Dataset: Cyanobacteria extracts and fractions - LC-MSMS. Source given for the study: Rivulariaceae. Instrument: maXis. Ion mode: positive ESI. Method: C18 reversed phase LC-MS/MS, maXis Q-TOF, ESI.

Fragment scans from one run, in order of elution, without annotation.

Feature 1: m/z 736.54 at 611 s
90.95:11,158.94:35,189.03:4,200.93:6,216.91:7,226.94:100,231.04:5,294.93:13,362.91:8,733.58:5

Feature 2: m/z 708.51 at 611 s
200.93:11,226.93:6,439.20:20,495.26:77,496.26:33,497.27:6,551.33:100,552.33:34,553.34:9,607.39:77,608.40:30,663.46:61,664.46:29,665.46:4

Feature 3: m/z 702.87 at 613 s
90.95:12,158.94:30,200.93:7,226.94:100,294.93:12,362.91:12,439.20:8,495.27:11,551.33:14,607.39:10

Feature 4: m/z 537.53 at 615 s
200.93:6,281.28:16,282.27:100,283.27:18,299.29:21

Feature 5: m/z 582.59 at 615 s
281.28:21,282.27:100,283.27:21,299.29:46,300.30:7,537.53:20,538.54:6

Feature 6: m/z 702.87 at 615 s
90.95:12,158.94:41,216.91:4,226.94:100,294.93:6,362.92:14,495.26:5,551.33:8,559.51:8,607.40:10

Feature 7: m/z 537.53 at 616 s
281.28:16,282.27:100,283.27:21,299.29:23

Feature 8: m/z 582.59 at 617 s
281.28:25,282.27:100,283.27:22,299.29:43,300.30:10,537.53:19,538.53:9

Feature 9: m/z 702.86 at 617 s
90.95:10,158.94:25,200.93:4,226.93:100,227.94:5,294.92:6,362.92:17,430.91:5,495.26:5,551.32:10,607.39:5,663.45:5

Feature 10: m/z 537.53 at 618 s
200.93:4,281.28:17,282.27:100,283.27:19,299.29:14,300.30:5

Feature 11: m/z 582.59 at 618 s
158.94:6,281.28:25,282.27:100,283.27:27,299.29:54,300.30:9,537.54:15,538.54:10

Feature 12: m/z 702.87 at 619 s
90.95:7,158.94:28,200.94:5,226.94:100,294.92:7,362.92:16,430.90:5,495.26:10,551.33:5,607.38:5

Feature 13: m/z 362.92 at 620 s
90.95:100,158.94:84,159.94:7,161.00:4,162.98:5,226.94:53,360.24:10,361.14:10

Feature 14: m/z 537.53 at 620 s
200.93:11,281.28:17,282.27:100,283.27:17,284.27:5,299.29:23,535.27:4

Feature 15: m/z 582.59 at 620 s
226.93:8,281.28:24,282.27:100,283.27:15,299.29:39,300.30:11,537.53:18,538.53:7

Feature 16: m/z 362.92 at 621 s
90.95:100,158.94:59,161.00:6,226.94:38,360.24:7,361.14:5

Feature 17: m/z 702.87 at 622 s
90.95:11,158.94:30,200.93:4,216.91:6,226.94:100,227.94:4,294.93:14,362.92:11,495.26:7,551.34:4

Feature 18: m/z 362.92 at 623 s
90.95:100,158.94:81,160.99:4,226.94:27,360.23:8

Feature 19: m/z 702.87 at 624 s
90.95:8,158.94:17,226.93:100,227.94:6,362.92:14,495.26:6

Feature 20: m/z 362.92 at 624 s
90.95:100,156.97:4,158.94:67,226.93:18,360.23:6

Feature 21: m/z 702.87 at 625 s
90.95:8,158.94:32,200.93:4,226.93:100,227.94:5,294.93:8,362.92:12,430.91:5,495.27:5,551.32:5,607.39:4

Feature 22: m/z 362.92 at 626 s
90.95:100,158.94:60,226.93:33,361.14:11

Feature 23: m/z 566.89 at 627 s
90.95:20,158.94:67,226.94:100,310.30:5

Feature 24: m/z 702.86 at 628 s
90.95:5,158.94:33,226.93:100,227.94:4,294.92:8,362.92:12,551.32:4

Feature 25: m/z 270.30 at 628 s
85.07:2,184.19:4,186.20:27,187.08:2,226.23:9,227.24:2,270.30:100

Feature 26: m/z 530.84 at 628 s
90.95:59,120.96:7,158.94:100,159.94:6,161.00:4,175.02:5,176.99:5,184.95:4,188.01:4,189.03:4,226.93:53,227.94:6,357.11:4

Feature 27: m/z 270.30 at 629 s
85.07:3,102.10:3,132.96:3,134.98:3,186.20:30,187.21:7,204.04:5,226.24:13,227.24:6,270.30:100

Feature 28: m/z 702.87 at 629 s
158.94:20,216.90:5,226.94:100,294.93:8,362.92:18,607.39:5

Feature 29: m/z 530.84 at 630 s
90.95:63,132.96:5,158.94:100,160.94:5,189.03:4,191.01:11,192.01:4,205.06:4,226.93:43,259.11:7,329.02:5

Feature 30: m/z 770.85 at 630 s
90.95:9,158.94:17,226.94:100,294.93:11,362.92:17,430.91:9
